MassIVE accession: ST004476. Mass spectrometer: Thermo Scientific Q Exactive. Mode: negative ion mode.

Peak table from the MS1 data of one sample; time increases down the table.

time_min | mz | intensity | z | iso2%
15.53 | 169.098 | 8.0e4 | - | -
15.53 | 253.144 | 6.7e4 | - | -
15.53 | 132.057 | 6.4e4 | - | -
15.53 | 125.044 | 6.4e4 | - | -
15.53 | 168.066 | 6.3e4 | - | -
15.53 | 94.991 | 5.9e4 | - | -
15.53 | 167.082 | 5.7e4 | - | -
15.53 | 243.098 | 5.7e4 | - | -
15.53 | 186.113 | 5.3e4 | - | -
15.53 | 134.097 | 5.1e4 | - | -
15.53 | 210.150 | 5.1e4 | - | -
15.53 | 137.072 | 4.5e4 | - | -
15.54 | 135.044 | 8.0e4 | - | -
15.54 | 116.044 | 6.2e4 | - | -
15.54 | 211.097 | 5.6e4 | - | -
15.54 | 140.035 | 5.2e4 | - | -
15.55 | 314.905 | 3.4e5 | - | -
15.55 | 96.939 | 3.4e5 | - | -
15.55 | 134.895 | 2.2e5 | - | -
15.55 | 96.976 | 1.3e5 | - | -
15.55 | 114.934 | 8.2e4 | - | -
15.55 | 532.840 | 7.8e4 | - | -
15.55 | 136.892 | 7.0e4 | - | -
15.55 | 143.916 | 5.6e4 | - | -
15.55 | 98.956 | 4.7e4 | - | -
15.55 | 186.965 | 4.7e4 | - | -
15.55 | 630.818 | 4.6e4 | - | -
15.56 | 412.882 | 2.7e5 | - | -
15.56 | 197.895 | 2.2e5 | 1 | -
15.56 | 158.939 | 1.7e5 | - | -
15.56 | 117.929 | 1.3e5 | - | -
15.56 | 534.804 | 5.6e4 | - | -
15.56 | 198.893 | 4.9e4 | - | -
15.57 | 390.900 | 3.3e5 | - | -
15.57 | 510.858 | 1.3e5 | - | -
15.57 | 488.877 | 1.2e5 | - | -
15.57 | 512.822 | 1.1e5 | - | -
15.57 | 184.985 | 8.6e4 | - | -
15.57 | 432.856 | 8.3e4 | - | -
15.57 | 608.835 | 6.6e4 | - | -
15.57 | 158.925 | 5.6e4 | - | -
15.57 | 586.854 | 4.7e4 | - | -
15.58 | 165.075 | 5.4e4 | - | -
15.59 | 610.799 | 8.4e4 | - | -
15.59 | 172.098 | 6.6e4 | - | -
15.59 | 271.228 | 4.8e4 | - | -
15.60 | 100.004 | 1.7e5 | - | -
15.60 | 138.980 | 1.6e5 | - | -
15.60 | 131.083 | 1.5e5 | - | -
15.60 | 242.080 | 7.9e4 | - | -
15.60 | 414.846 | 5.6e4 | - | -
15.61 | 131.071 | 3.5e5 | - | -
15.61 | 148.044 | 3.3e5 | 1 | -
15.61 | 92.011 | 3.1e5 | - | -
15.61 | 117.056 | 3.1e5 | - | -
15.61 | 104.035 | 2.6e5 | - | -
15.61 | 105.019 | 2.1e5 | - | -
15.61 | 177.040 | 1.9e5 | - | -
15.61 | 136.040 | 1.8e5 | - | -
15.61 | 144.066 | 1.5e5 | - | -
15.61 | 72.993 | 1.4e5 | - | -
15.61 | 110.025 | 1.4e5 | - | -
15.61 | 181.062 | 1.3e5 | - | -
15.61 | 82.041 | 1.2e5 | - | -
15.61 | 173.118 | 1.1e5 | - | -
15.61 | 165.078 | 8.5e4 | - | -
15.61 | 190.108 | 7.3e4 | - | -
15.61 | 128.072 | 7.1e4 | - | -
15.61 | 123.036 | 6.9e4 | - | -
15.61 | 195.087 | 6.5e4 | - | -
15.61 | 187.134 | 6.4e4 | - | -
15.61 | 239.129 | 6.0e4 | - | -
15.61 | 225.098 | 6.0e4 | - | -
15.61 | 127.015 | 5.4e4 | - | -
15.61 | 78.936 | 5.1e4 | - | -
15.62 | 179.056 | 1.5e5 | - | -
15.62 | 352.213 | 5.4e4 | - | -
15.63 | 238.093 | 1.8e5 | - | -
15.66 | 96.939 | 2.4e5 | - | -
15.66 | 334.880 | 2.3e5 | - | -
15.66 | 278.949 | 9.3e4 | - | -
15.67 | 156.998 | 1.8e5 | - | -
15.68 | 454.838 | 7.5e4 | - | -
15.69 | 221.066 | 2.6e5 | 1 | -
15.69 | 263.097 | 1.2e5 | - | -
15.69 | 175.072 | 7.5e4 | - | -
15.69 | 115.051 | 4.9e4 | - | -
15.69 | 202.072 | 4.9e4 | - | -
15.71 | 352.890 | 1.4e5 | - | -
15.71 | 394.846 | 5.3e4 | - | -
15.74 | 156.998 | 2.1e5 | - | -
15.78 | 97.001 | 2.0e5 | - | -
15.78 | 155.064 | 5.4e4 | - | -
15.80 | 181.091 | 4.2e5 | - | -
15.80 | 220.082 | 1.5e5 | - | -
15.80 | 346.260 | 1.4e5 | - | -
15.80 | 204.087 | 1.3e5 | - | -
15.80 | 263.097 | 1.0e5 | - | -
15.80 | 192.088 | 8.3e4 | - | -
15.80 | 132.868 | 7.4e4 | - | -
15.80 | 135.044 | 6.9e4 | - | -
15.81 | 161.045 | 2.5e5 | - | -
15.81 | 120.066 | 2.0e5 | - | -
15.81 | 235.181 | 1.7e5 | - | -
15.81 | 124.052 | 1.3e5 | - | -
15.81 | 111.056 | 1.2e5 | - | -
15.81 | 169.098 | 1.1e5 | - | -
15.81 | 127.051 | 1.0e5 | - | -
15.81 | 165.078 | 9.8e4 | - | -
15.81 | 141.067 | 9.3e4 | - | -
15.81 | 125.036 | 9.0e4 | - | -
15.81 | 165.067 | 8.8e4 | - | -
15.81 | 132.057 | 8.6e4 | - | -
15.81 | 121.040 | 8.2e4 | - | -
15.81 | 138.980 | 7.8e4 | - | -
15.81 | 155.082 | 6.8e4 | - | -
15.81 | 92.025 | 6.8e4 | - | -
15.81 | 138.067 | 6.5e4 | - | -
15.81 | 168.066 | 6.2e4 | - | -
15.81 | 138.056 | 6.0e4 | - | -
15.82 | 135.045 | 4.0e5 | 1 | -
15.82 | 94.030 | 3.6e5 | - | -
15.82 | 146.063 | 2.8e5 | 1 | 21
15.82 | 108.046 | 2.8e5 | - | -
15.82 | 123.056 | 2.3e5 | - | -
15.82 | 224.165 | 2.0e5 | - | -
15.82 | 122.025 | 2.0e5 | - | -
15.82 | 144.045 | 2.0e5 | - | -
15.82 | 148.044 | 1.7e5 | - | -
15.82 | 92.011 | 1.5e5 | - | -
15.82 | 113.025 | 1.3e5 | - | -
15.82 | 173.118 | 1.3e5 | - | -
15.82 | 145.087 | 1.3e5 | - | -
15.82 | 114.056 | 1.2e5 | - | -
15.82 | 150.056 | 1.2e5 | - | -
15.82 | 109.030 | 1.1e5 | - | -
15.82 | 94.991 | 1.1e5 | - | -
15.82 | 99.045 | 1.1e5 | - | -
15.82 | 253.144 | 1.0e5 | - | -
15.82 | 213.149 | 1.0e5 | - | -
15.82 | 269.212 | 1.0e5 | - | -
15.82 | 158.082 | 9.5e4 | - | -
15.82 | 153.067 | 9.1e4 | - | -
15.82 | 185.118 | 8.7e4 | - | -
15.82 | 151.051 | 8.7e4 | - | -
15.82 | 118.030 | 8.3e4 | - | -
15.82 | 145.067 | 8.0e4 | - | -
15.82 | 107.036 | 8.0e4 | - | -
15.82 | 211.097 | 8.0e4 | - | -
15.82 | 199.134 | 7.4e4 | - | -
15.82 | 155.071 | 7.4e4 | - | -
15.82 | 187.134 | 7.0e4 | - | -
15.82 | 137.072 | 7.0e4 | - | -
15.82 | 125.024 | 6.9e4 | - | -
15.82 | 210.150 | 6.8e4 | - | -
15.82 | 135.056 | 6.1e4 | - | -
15.82 | 172.098 | 5.9e4 | - | -
15.82 | 227.165 | 5.9e4 | - | -
15.82 | 100.040 | 5.6e4 | - | -
15.82 | 105.046 | 5.4e4 | - | -
15.82 | 215.165 | 5.4e4 | - | -
15.83 | 96.960 | 4.3e5 | - | -
15.83 | 134.895 | 2.1e5 | - | -
15.83 | 197.093 | 8.9e4 | - | -
15.83 | 132.946 | 7.4e4 | - | -
15.83 | 136.892 | 6.3e4 | - | -
15.84 | 123.036 | 7.9e4 | - | -
15.85 | 102.056 | 4.3e5 | - | -
15.85 | 96.939 | 1.8e5 | - | -
15.85 | 98.967 | 1.6e5 | - | -
15.85 | 130.135 | 1.2e5 | - | -
15.85 | 130.040 | 1.0e5 | - | -
15.85 | 116.112 | 6.2e4 | - | -
15.85 | 131.084 | 5.8e4 | - | -
15.85 | 165.075 | 5.8e4 | - | -
15.85 | 144.012 | 5.2e4 | - | -
15.86 | 118.993 | 4.2e5 | - | -
15.86 | 118.051 | 3.8e5 | - | -
15.86 | 88.040 | 3.1e5 | - | -
15.87 | 100.023 | 6.0e4 | - | -
15.88 | 157.006 | 9.2e4 | - | -
15.89 | 98.974 | 1.6e5 | - | -
15.90 | 156.998 | 2.5e5 | - | -
15.91 | 119.050 | 4.9e4 | - | -
15.98 | 236.903 | 1.1e5 | - | -
15.98 | 237.942 | 6.5e4 | - | -
16.01 | 156.998 | 2.4e5 | - | -
16.01 | 272.924 | 1.1e5 | - | -
16.01 | 332.891 | 7.9e4 | - | -
16.03 | 106.041 | 2.0e5 | - | -
16.04 | 314.880 | 2.2e5 | - | -
16.04 | 264.109 | 6.2e4 | - | -
16.05 | 155.063 | 5.8e4 | - | -
16.06 | 220.082 | 2.3e5 | - | -
16.06 | 208.082 | 2.0e5 | - | -
16.06 | 181.062 | 1.9e5 | - | -
16.06 | 204.087 | 1.8e5 | - | -
16.06 | 97.041 | 1.8e5 | - | -
16.06 | 235.181 | 1.8e5 | - | -
16.06 | 191.056 | 1.7e5 | - | -
